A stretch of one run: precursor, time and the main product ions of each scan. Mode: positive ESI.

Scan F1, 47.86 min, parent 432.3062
205.1335  0.088; 208.9532  0.190; 210.1489  0.161; 210.9505  0.232; 211.1521  0.071; 305.2229  0.078; 318.9219  0.193; 319.9257  0.111; 320.9192  1.000; 321.9225  0.166; 322.9161  0.686; 332.1971  0.367; 333.2003  0.450; 374.2917  0.076; 388.2823  0.072; 413.2923  0.065; 414.2224  0.083; 414.2805  0.110

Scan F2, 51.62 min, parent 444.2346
157.0860  0.033; 159.1016  0.139; 167.0470  0.026; 177.0677  0.074; 215.1278  0.066; 223.0733  0.031; 233.0941  0.022; 233.1385  0.213; 241.0838  0.048; 249.0889  0.021; 251.1046  0.082; 269.1150  0.089; 307.1307  0.069; 315.1205  0.023; 325.1412  0.174; 343.1517  0.130; 399.1780  1.000; 426.2967  0.035

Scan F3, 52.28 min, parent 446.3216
121.0135  0.069; 188.1178  0.069; 224.1278  0.137; 238.1064  0.092; 241.1557  0.097; 255.1705  0.544; 256.1529  0.128; 269.1493  0.182; 270.1331  0.171; 273.1807  0.459; 291.1915  0.391; 379.1846  0.107; 397.1964  0.143; 401.2575  0.122; 402.1830  0.075; 415.2091  0.129; 429.2237  1.000; 429.2889  0.096

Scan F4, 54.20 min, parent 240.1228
79.8866  0.035; 90.9325  0.039; 94.8732  0.032; 96.0291  0.032; 112.9818  0.032; 136.0055  0.111; 150.9507  0.034; 170.0506  0.032; 179.0461  0.032; 195.1227  0.042; 199.1496  0.038; 208.1337  0.092; 221.9601  0.051; 222.1127  0.085; 222.1491  0.042; 222.9929  1.000; 223.9770  0.725; 225.8817  0.040

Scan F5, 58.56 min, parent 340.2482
136.0057  0.041; 210.1491  0.268; 211.1515  0.059; 227.1755  0.189; 228.1601  0.062; 267.7230  0.048; 276.7278  1.000; 277.2292  0.348; 295.0952  0.063; 298.0380  0.052; 322.0348  0.412; 322.2478  0.064; 323.0530  0.073; 323.1957  0.150; 324.9877  0.111; 331.2541  0.432; 331.7563  0.130; 332.9715  0.036

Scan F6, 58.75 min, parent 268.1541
60.0420  0.027; 60.0514  0.029; 61.0324  0.026; 97.0286  0.028; 131.9495  0.028; 135.9014  0.030; 136.0619  1.000; 160.8875  0.028; 182.0451  0.176; 211.0825  0.029; 212.1282  0.707; 224.0770  0.312; 224.8555  0.031; 227.7435  0.027; 238.1476  0.039; 250.0700  0.053; 250.1848  0.043; 254.8800  0.033

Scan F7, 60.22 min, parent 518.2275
149.0364  0.177; 161.0367  0.073; 175.0521  0.135; 177.0677  0.397; 185.0131  0.138; 215.1283  0.089; 219.0783  0.145; 223.0734  0.121; 233.0940  1.000; 234.0972  0.152; 235.0909  0.095; 241.0395  0.204; 251.1049  0.099; 255.0555  0.087; 269.0710  0.110; 311.0813  0.229; 343.1073  0.101; 501.1345  0.135

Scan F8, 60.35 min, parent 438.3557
111.8529  0.150; 202.0520  0.189; 271.7280  0.159; 297.7834  0.142; 303.2772  0.191; 303.9611  0.167; 311.6830  0.164; 319.2063  0.171; 354.2380  0.315; 366.2536  0.148; 370.9153  0.165; 394.1982  1.000; 412.0768  0.524; 412.0985  0.477; 413.0837  0.256; 419.1548  0.141; 420.9377  0.152; 422.1137  0.729

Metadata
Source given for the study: environmental samples
MS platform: LTQ Orbitrap Velos Pro
Preparation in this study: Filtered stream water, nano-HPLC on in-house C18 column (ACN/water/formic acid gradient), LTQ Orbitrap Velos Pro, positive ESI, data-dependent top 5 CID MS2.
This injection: treatment: DBNPA biocide; material: stream water; health: hydraulic fracturing unimpacted; setting: West Elk stream; microcosm type: abiotic; time: day 0
Data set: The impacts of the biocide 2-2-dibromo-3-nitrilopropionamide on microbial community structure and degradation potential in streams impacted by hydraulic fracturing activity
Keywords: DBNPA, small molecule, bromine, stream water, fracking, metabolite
